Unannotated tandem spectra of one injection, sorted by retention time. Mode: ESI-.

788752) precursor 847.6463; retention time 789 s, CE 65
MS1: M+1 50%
high, > 30 %: 168.0427. low, ≤ 10 %: 169.0452.

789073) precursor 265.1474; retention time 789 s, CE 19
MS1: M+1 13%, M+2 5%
high, > 30 %: 265.1461,216.9891,178.9932. mid, 10–30 %: 244.9849,226.9916,219.9948,206.9766,179.0348,121.0271,116.9948. low, ≤ 10 %: 249.0251,246.9832,228.9808,195.9952,185.8716,147.0060,140.9976,107.0115.

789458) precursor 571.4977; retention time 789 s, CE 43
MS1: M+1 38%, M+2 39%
high, > 30 %: 432.9710,418.9847,395.9799,359.9798,342.9655,341.0009,338.9865,330.0504,324.9775,322.9854,311.0022,266.9769,210.9805,180.9872,178.9897,142.9947,130.9936,125.0960.

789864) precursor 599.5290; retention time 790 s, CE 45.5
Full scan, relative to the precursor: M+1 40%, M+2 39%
high, > 30 %: 492.9583,461.9785,442.9891,414.9803,412.9904,406.9751,384.9667,376.9811,364.9582,361.9339,352.9867,340.9821,326.9805,323.0089,314.9867,302.9860,180.9893,114.9170.

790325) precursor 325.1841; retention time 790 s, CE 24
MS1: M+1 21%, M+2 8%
high, > 30 %: 325.1852,183.0110. mid, 10–30 %: 238.0509,149.0972. low, ≤ 10 %: 306.9843,304.9829,284.9994,278.9772,264.9927,256.9869,243.0003,242.9792,240.9888,198.0351,185.0095,184.0179,169.9944,133.0054.

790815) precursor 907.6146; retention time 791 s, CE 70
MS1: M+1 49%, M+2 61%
high, > 30 %: 514.9912,388.9801,198.8933,168.0399. mid, 10–30 %: 600.9686,569.9414,566.9880,550.9891,312.9910,304.9828,260.7524,248.9931,241.9617,153.9988,152.9944,147.1149,108.9896,100.9991.

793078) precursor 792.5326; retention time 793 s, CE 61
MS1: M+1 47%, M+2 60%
high, > 30 %: 281.2486,279.2319,255.2318. mid, 10–30 %: 280.2346,256.2334,168.0421. low, ≤ 10 %: 282.2479,266.9819,261.2198,224.0684,152.9960.

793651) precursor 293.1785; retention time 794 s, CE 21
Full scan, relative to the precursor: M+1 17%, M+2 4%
high, > 30 %: 293.1784,228.9902. mid, 10–30 %: 276.9917,274.9958,266.9861,256.9895,254.9867,252.9878,251.9778,233.0098,221.1586,216.9874,206.9876,192.1148,183.0044,178.9916,171.0030,140.9959.

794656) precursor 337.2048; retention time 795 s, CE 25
high, > 30 %: 183.0119. mid, 10–30 %: 337.2050,318.9802,316.9873,290.9836,279.0054,278.9855,254.9841,232.9842,230.9865,216.9892,184.0170,166.9940,116.9958. low, ≤ 10 %: 298.9852,252.9892,204.9920,164.9964.

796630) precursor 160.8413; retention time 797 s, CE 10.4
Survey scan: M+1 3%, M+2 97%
high, > 30 %: 160.8412. mid, 10–30 %: 143.0139,117.0170. low, ≤ 10 %: 125.8645,117.0282.

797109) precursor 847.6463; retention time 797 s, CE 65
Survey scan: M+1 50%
high, > 30 %: 168.0425. low, ≤ 10 %: 169.0445.

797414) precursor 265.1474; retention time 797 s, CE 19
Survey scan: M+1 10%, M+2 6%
high, > 30 %: 265.1467. mid, 10–30 %: 244.9850,238.9856,216.9893,147.0065,121.0261,116.9970. low, ≤ 10 %: 248.9950,246.9999,240.9851,228.9860,217.9946,179.0034,149.0188,148.8637,128.9933,120.0455,119.0104.

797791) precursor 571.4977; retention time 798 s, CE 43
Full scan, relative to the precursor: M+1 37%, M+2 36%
high, > 30 %: 534.0088,474.9771,407.9699,396.9716,386.9873,376.9826,372.9802,366.9963,346.9837,314.9894,285.9901,279.0039,274.9716,240.9869,232.9815,168.9358,158.9867,132.9830.

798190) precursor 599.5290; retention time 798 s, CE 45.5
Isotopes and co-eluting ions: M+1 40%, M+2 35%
high, > 30 %: 502.9927,500.9787,492.9504,415.0028,406.9751,406.9504,326.9801,318.9553,315.0040,293.0435,266.9883,262.9913,221.1187,216.9871,187.0959,179.0123,155.9970,125.0975.

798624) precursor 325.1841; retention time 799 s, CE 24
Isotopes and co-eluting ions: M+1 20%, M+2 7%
high, > 30 %: 325.1840,183.0114. mid, 10–30 %: 306.9753,242.9823,238.0464,197.0260,184.0174. low, ≤ 10 %: 305.0022,304.9819,284.9753,278.9912,267.0053,266.9801,185.0162,182.9507,149.0966,148.8617,116.9918.

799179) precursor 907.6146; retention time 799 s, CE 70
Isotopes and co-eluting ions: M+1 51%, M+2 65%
high, > 30 %: 486.9693,288.9876,244.9816,186.8904,168.0404. mid, 10–30 %: 537.9854,504.9932,503.9888,500.9480,419.9029,402.9884,395.9798,329.0454,328.9818,243.9275,216.9831,169.0464,154.8899.

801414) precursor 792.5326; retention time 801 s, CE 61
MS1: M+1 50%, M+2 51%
high, > 30 %: 281.2484,280.2365,279.2324,255.2312. mid, 10–30 %: 256.2337,168.0421. low, ≤ 10 %: 316.9805,282.2532,225.0737,224.0687.

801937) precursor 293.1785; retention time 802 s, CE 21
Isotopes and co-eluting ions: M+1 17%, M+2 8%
high, > 30 %: 293.1793,256.9852,228.9896. mid, 10–30 %: 275.0086,274.9859,272.9900,266.9818,255.0038,254.9886,244.9870,234.9809,216.9878,206.9818,193.1601,190.9925,182.9852,178.9937,119.9523.

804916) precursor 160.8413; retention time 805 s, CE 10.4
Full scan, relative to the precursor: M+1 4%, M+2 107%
high, > 30 %: 160.8389,119.0116. mid, 10–30 %: 119.0256,117.0819,114.9962. low, ≤ 10 %: 142.9931.

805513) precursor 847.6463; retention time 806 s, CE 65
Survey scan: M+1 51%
high, > 30 %: 168.0426. low, ≤ 10 %: 169.0450.

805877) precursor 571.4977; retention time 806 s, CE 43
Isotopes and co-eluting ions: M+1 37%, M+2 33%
high, > 30 %: 514.9666,452.9784,428.9718,397.9848,360.9850,346.9943,331.9881,311.2381,305.0128,298.9861,254.9794,200.9973,192.9894,190.9941,176.9349,168.9798,140.9964,111.0842.

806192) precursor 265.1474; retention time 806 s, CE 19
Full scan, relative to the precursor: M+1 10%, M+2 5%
high, > 30 %: 265.1476,216.9891. mid, 10–30 %: 248.9960,248.9693,244.9834,220.9847,217.9863,197.9893,178.9918,147.0061,121.0301,116.9931. low, ≤ 10 %: 246.9744,190.9920,185.8733,182.9849,178.9785,132.9996.

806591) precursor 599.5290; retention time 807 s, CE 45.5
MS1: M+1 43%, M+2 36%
high, > 30 %: 519.0139,396.9924,394.9644,391.9895,376.9837,328.9904,327.9896,326.9881,301.9863,296.9883,279.0230,216.9893,187.0939,180.9904,152.9972,128.9731,125.0958,120.9824.

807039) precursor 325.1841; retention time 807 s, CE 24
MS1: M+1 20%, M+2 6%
high, > 30 %: 325.1850,183.0121. mid, 10–30 %: 238.0497,184.0166. low, ≤ 10 %: 306.9760,304.9977,304.9773,288.9928,286.9955,278.9902,276.9901,244.9821,242.9860,240.9878,197.0285,195.0075,190.9919,159.0036.

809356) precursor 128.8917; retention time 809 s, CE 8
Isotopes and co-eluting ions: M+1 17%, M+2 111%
high, > 30 %: 128.8902. mid, 10–30 %: 105.0029. low, ≤ 10 %: 113.9320.

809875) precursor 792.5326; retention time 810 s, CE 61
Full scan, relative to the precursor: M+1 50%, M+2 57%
high, > 30 %: 279.2319,255.2322. mid, 10–30 %: 281.2463,280.2360,168.0443. low, ≤ 10 %: 282.2495,256.2371,224.0659.

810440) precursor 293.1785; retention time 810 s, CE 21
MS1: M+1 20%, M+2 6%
high, > 30 %: 293.1804,254.9872,228.9858. mid, 10–30 %: 276.9932,276.9534,273.0124,256.9785,253.0087,230.9857,226.9951,216.9901,206.9908,194.1579,193.1197,190.9951,183.0101,178.9926,116.9941.

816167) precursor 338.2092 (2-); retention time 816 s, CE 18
high, > 30 %: 341.1995,340.9844,340.2025,320.9842,318.9896,298.9949,278.9885,216.9890,183.0105. mid, 10–30 %: 300.9941,290.9889,280.9855,270.9821,255.0063,254.9844,236.9969,204.9857,116.9950.

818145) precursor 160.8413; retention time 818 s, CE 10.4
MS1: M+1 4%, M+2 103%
high, > 30 %: 160.8413,118.0294. mid, 10–30 %: 127.8758. low, ≤ 10 %: 142.9823.

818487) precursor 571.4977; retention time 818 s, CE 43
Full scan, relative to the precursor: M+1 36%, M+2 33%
high, > 30 %: 458.9810,454.9728,432.9460,426.9866,391.0007,362.9883,355.9943,352.9757,340.9767,330.9799,324.9899,302.9895,290.9907,265.0101,253.0116,250.9745,165.8275,159.0557.

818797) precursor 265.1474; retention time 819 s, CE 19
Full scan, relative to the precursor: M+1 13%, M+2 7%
high, > 30 %: 265.1477. mid, 10–30 %: 244.9860,217.9903,216.9861,178.9890,148.8614,128.9940,121.0291,119.0121,116.9951. low, ≤ 10 %: 229.0040,226.9958,218.9851,183.9947,182.9874,182.9715,134.9897,113.0033.

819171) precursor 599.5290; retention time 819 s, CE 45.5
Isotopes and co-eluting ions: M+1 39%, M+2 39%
high, > 30 %: 416.9591,403.9900,402.9748,372.0160,364.9792,350.0301,335.0152,326.9805,304.9843,279.0253,254.9971,254.7655,190.9935,189.8437,187.0973,174.0829,130.9899,111.0383.

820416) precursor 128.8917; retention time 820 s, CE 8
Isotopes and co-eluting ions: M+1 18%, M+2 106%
high, > 30 %: 128.8910. mid, 10–30 %: 128.9691,127.8722.

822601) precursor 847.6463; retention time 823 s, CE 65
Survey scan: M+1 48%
high, > 30 %: 168.0429. low, ≤ 10 %: 169.0450.

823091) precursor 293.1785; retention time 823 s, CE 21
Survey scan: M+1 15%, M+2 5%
high, > 30 %: 293.1780,276.9906,228.9896. mid, 10–30 %: 275.0092,266.9897,264.9889,256.9889,255.0070,254.9767,252.9881,248.9964,242.9849,235.0012,218.0002,216.9886,193.1597,190.9926,125.0219.

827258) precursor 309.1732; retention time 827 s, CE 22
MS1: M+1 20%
high, > 30 %: 183.0120. mid, 10–30 %: 309.1717,291.0024,290.9850,268.9851,204.9894,184.0152,149.0973. low, ≤ 10 %: 266.9864,250.9953,244.9823,242.9819,240.9839,226.9923,202.9930,197.0281,194.9870,132.9904.

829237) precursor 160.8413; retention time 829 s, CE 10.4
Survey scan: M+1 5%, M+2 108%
high, > 30 %: 160.8395. low, ≤ 10 %: 133.0461,129.8722.

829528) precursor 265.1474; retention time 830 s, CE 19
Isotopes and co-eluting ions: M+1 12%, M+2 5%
high, > 30 %: 265.1486. mid, 10–30 %: 248.9920,216.9901,207.0486,204.9889,178.9923,150.8588,147.0041,146.8664,121.0290. low, ≤ 10 %: 246.9967,244.9848,228.9873,221.0195,206.9869,198.9676,151.1112,116.9926.

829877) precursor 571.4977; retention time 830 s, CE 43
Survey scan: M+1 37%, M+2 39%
high, > 30 %: 413.9809,387.0238,376.9789,356.9820,346.9865,340.9834,325.0292,324.9885,301.9920,254.9785,244.0120,222.1118,194.9916,182.9900,178.9883,130.9933,119.0449,118.9901.

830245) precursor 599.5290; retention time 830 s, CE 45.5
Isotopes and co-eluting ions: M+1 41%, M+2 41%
high, > 30 %: 491.0010,482.9871,404.9737,403.9684,376.9824,332.9908,320.9789,304.9864,302.9900,293.0417,222.9975,216.9855,179.8411,178.9928,153.0009,150.8826,138.9993,125.0944.

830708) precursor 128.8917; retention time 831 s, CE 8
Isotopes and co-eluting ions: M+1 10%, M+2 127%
high, > 30 %: 128.8899. mid, 10–30 %: 104.9885.

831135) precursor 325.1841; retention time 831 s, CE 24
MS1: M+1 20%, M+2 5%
high, > 30 %: 325.1846,183.0105. mid, 10–30 %: 184.0157. low, ≤ 10 %: 306.9844,305.9873,266.9887,265.1528,264.9913,242.9646,238.0518,197.0260,185.0117,156.9906,154.9935,153.0293,152.8580,149.0955,134.9862.

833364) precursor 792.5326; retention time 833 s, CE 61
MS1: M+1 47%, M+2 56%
high, > 30 %: 279.2328,255.2328. mid, 10–30 %: 281.2477,280.2375,168.0427. low, ≤ 10 %: 282.2532,256.2367,224.0676.

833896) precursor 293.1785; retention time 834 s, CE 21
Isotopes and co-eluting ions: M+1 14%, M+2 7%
high, > 30 %: 293.1786. mid, 10–30 %: 276.9907,266.9846,256.9822,256.9636,248.9956,247.0024,228.9904,193.1603,178.9951,130.9903. low, ≤ 10 %: 276.0005,252.9877,252.9475,251.0134,228.9727,216.9854,132.8891.

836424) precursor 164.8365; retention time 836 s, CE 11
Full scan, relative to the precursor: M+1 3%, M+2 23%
high, > 30 %: 164.8360,119.0071,116.9944. mid, 10–30 %: 139.0040.

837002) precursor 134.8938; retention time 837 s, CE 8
high, > 30 %: 134.8927,116.9945.

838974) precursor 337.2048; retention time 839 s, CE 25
high, > 30 %: 278.9858,183.0109. mid, 10–30 %: 337.2040,318.9836,316.9856,298.9916,290.9883,266.9872,254.9906,252.9900,236.9940,232.9834,216.9919,192.9898,184.0187,166.9898,154.9895,116.9957.

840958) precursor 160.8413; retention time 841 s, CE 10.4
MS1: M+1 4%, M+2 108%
high, > 30 %: 160.8420. mid, 10–30 %: 143.8605,129.0352,118.0295. low, ≤ 10 %: 129.0483.

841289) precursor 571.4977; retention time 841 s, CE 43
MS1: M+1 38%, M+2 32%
high, > 30 %: 426.9639,424.9803,419.9886,402.9704,366.9976,364.9835,346.9840,302.9865,287.0136,269.0395,241.7833,232.9832,183.0138,130.8873,118.9915,112.9859,111.0827,111.0234.

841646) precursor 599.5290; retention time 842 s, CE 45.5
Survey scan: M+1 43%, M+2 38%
high, > 30 %: 494.9915,482.9860,456.9809,414.9795,396.9917,376.9838,356.9825,341.0024,340.9831,326.9858,310.0078,254.9842,221.1181,219.0850,192.9896,185.0049,149.0815,146.8622.

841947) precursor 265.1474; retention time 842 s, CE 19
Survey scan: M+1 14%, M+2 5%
high, > 30 %: 265.1483,216.9861. mid, 10–30 %: 245.9962,244.9900,228.9893,206.9809,179.0343,170.9859,147.0080,121.0307. low, ≤ 10 %: 248.9779,246.9992,148.8617,142.9933,128.9927,118.9845,116.9940,108.9901.

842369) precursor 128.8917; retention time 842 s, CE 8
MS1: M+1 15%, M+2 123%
high, > 30 %: 128.9939,128.8907. mid, 10–30 %: 129.0759. low, ≤ 10 %: 129.0363.

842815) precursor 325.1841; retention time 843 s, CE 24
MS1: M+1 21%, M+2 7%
high, > 30 %: 325.1842,183.0121. mid, 10–30 %: 238.0515,149.0972. low, ≤ 10 %: 306.9873,304.9998,288.9871,266.9793,264.9927,242.9865,228.9890,226.9909,225.9849,198.0367,184.0198,175.1135,170.0018,142.9938.

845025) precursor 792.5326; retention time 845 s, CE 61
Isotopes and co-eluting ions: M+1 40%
high, > 30 %: 279.2321,255.2325. mid, 10–30 %: 281.2477,280.2360,168.0416. low, ≤ 10 %: 256.2381,224.0656.

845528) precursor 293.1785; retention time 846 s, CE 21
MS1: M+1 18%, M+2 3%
high, > 30 %: 293.1786,193.1591. mid, 10–30 %: 274.9948,266.9877,256.9832,254.9863,252.9876,234.9966,234.9750,228.9863,226.9916,216.9888,205.0085,192.1187,178.9899,136.0894,130.9918,116.9961.

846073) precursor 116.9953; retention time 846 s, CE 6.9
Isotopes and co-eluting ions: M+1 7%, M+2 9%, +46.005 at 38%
high, > 30 %: 116.9952. mid, 10–30 %: 100.9262,100.6114.

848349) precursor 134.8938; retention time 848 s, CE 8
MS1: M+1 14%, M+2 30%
high, > 30 %: 134.8934,100.9262. low, ≤ 10 %: 116.9981.

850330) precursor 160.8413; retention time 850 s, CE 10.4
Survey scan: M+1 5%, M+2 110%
high, > 30 %: 160.8394,114.9885. mid, 10–30 %: 120.0077,118.0286,112.0057.

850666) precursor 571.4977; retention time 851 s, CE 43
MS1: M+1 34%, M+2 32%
high, > 30 %: 465.9830,426.9658,397.9902,388.9950,378.9969,368.9791,365.9731,352.9841,350.9882,330.9997,324.9938,322.9877,308.9979,298.9833,292.0074,264.9842,180.9918,144.8697.

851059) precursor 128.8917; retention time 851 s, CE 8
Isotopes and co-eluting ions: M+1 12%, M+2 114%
high, > 30 %: 128.8904. mid, 10–30 %: 101.0244. low, ≤ 10 %: 102.9963.

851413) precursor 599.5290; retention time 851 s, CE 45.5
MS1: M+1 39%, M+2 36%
high, > 30 %: 569.2351,377.9936,376.9874,374.9895,361.0085,359.9823,354.9779,352.9823,340.9867,326.9836,262.9952,256.9839,256.7649,206.8223,204.9926,178.9919,154.9927,125.0959.

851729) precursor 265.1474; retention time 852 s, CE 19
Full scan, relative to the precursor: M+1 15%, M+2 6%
high, > 30 %: 265.1466,216.9896. mid, 10–30 %: 228.9884,218.9859,179.0071,178.9935,116.9947. low, ≤ 10 %: 246.9823,244.9851,217.9858,196.0007,181.0231,148.8617,147.0045,126.9368,125.0023,121.0306,111.0056.

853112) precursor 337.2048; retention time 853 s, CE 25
high, > 30 %: 278.9879,183.0120,116.9953. mid, 10–30 %: 337.2054,320.9949,318.9993,318.9821,316.9807,298.9943,290.9856,276.9914,254.9839,252.9880,232.9861,216.9875,209.0007,193.0041,184.0169.

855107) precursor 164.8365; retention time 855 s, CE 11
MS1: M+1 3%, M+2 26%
high, > 30 %: 164.8334,124.0115,116.9952,114.9955. mid, 10–30 %: 138.9828,126.9994,117.9986. low, ≤ 10 %: 146.9887,144.9956,137.0232,132.8808.

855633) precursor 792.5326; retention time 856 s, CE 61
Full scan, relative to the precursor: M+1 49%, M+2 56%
high, > 30 %: 279.2319,255.2329. mid, 10–30 %: 282.2497,281.2459,280.2369,168.0415. low, ≤ 10 %: 366.9796,290.9891,256.2355,224.0660.

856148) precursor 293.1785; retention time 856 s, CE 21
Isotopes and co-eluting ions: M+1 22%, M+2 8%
high, > 30 %: 293.1797. mid, 10–30 %: 274.9771,266.9868,256.9819,255.0078,254.9844,252.9904,234.9816,228.9908,216.9905,214.9914,193.1581,164.9948. low, ≤ 10 %: 274.9144,256.9960,248.9976,178.9908,136.0106.

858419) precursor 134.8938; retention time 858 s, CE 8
high, > 30 %: 134.8941. mid, 10–30 %: 101.9254,100.9248. low, ≤ 10 %: 124.0347,117.9984,116.9899,113.1139.

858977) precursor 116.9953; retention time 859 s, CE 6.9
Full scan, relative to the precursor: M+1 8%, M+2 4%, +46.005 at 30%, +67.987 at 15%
high, > 30 %: 116.9934. low, ≤ 10 %: 101.9145,100.9119.

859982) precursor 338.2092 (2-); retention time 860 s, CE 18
high, > 30 %: 340.9873,340.2023,318.9884,298.9964,278.9834,254.9855,236.9952,216.9880,183.0117. mid, 10–30 %: 341.1979,338.2049,300.9857,296.9961,290.9856,290.9326,272.9954,204.9886,184.0183.

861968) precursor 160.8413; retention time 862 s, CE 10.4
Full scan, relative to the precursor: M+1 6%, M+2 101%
high, > 30 %: 160.8421. mid, 10–30 %: 142.9934,113.9896.

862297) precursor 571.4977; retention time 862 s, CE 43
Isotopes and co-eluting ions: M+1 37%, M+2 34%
high, > 30 %: 514.9819,412.9822,388.9853,355.0186,309.9644,300.9822,296.9962,266.9936,242.9846,240.9903,228.9933,225.9882,224.9818,167.0135,164.8400,154.9784,152.8586,111.0637.

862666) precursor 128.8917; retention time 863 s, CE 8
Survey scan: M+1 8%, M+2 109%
high, > 30 %: 128.8922. mid, 10–30 %: 128.9970. low, ≤ 10 %: 128.8663.

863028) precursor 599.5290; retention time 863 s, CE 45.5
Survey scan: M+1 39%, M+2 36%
high, > 30 %: 417.0794,388.9894,376.9813,326.9844,280.2279,145.0527,144.8691,111.0830. mid, 10–30 %: 433.9681,397.9727,354.9933,324.0176,310.9891,236.9932,208.9801,165.0430,110.9844,107.0122.

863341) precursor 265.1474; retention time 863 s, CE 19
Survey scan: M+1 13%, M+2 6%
high, > 30 %: 265.1470,216.9890,178.9936,116.9951. mid, 10–30 %: 228.9890,183.0079,179.0345,148.8624,147.0095. low, ≤ 10 %: 246.9960,244.9875,229.8803,226.9893,176.9904,154.9905,154.0196,152.8854,146.8662.

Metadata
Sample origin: Homo sapiens
Acquired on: Agilent 6550 QTOF
Study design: Case-control metabolomics of follicular fluid from women undergoing IVF, comparing women with unexplained infertility to controls whose male partners had abnormal semen parameters. Samples were analysed by HILIC and reversed-phase LC-MS/MS in positive and negative modes.
Sample: material: follicular fluid; method: RPLC negative mode; clinical group: unexplained infertility; sample source: Follicular fluid; fertility status: UI
Project: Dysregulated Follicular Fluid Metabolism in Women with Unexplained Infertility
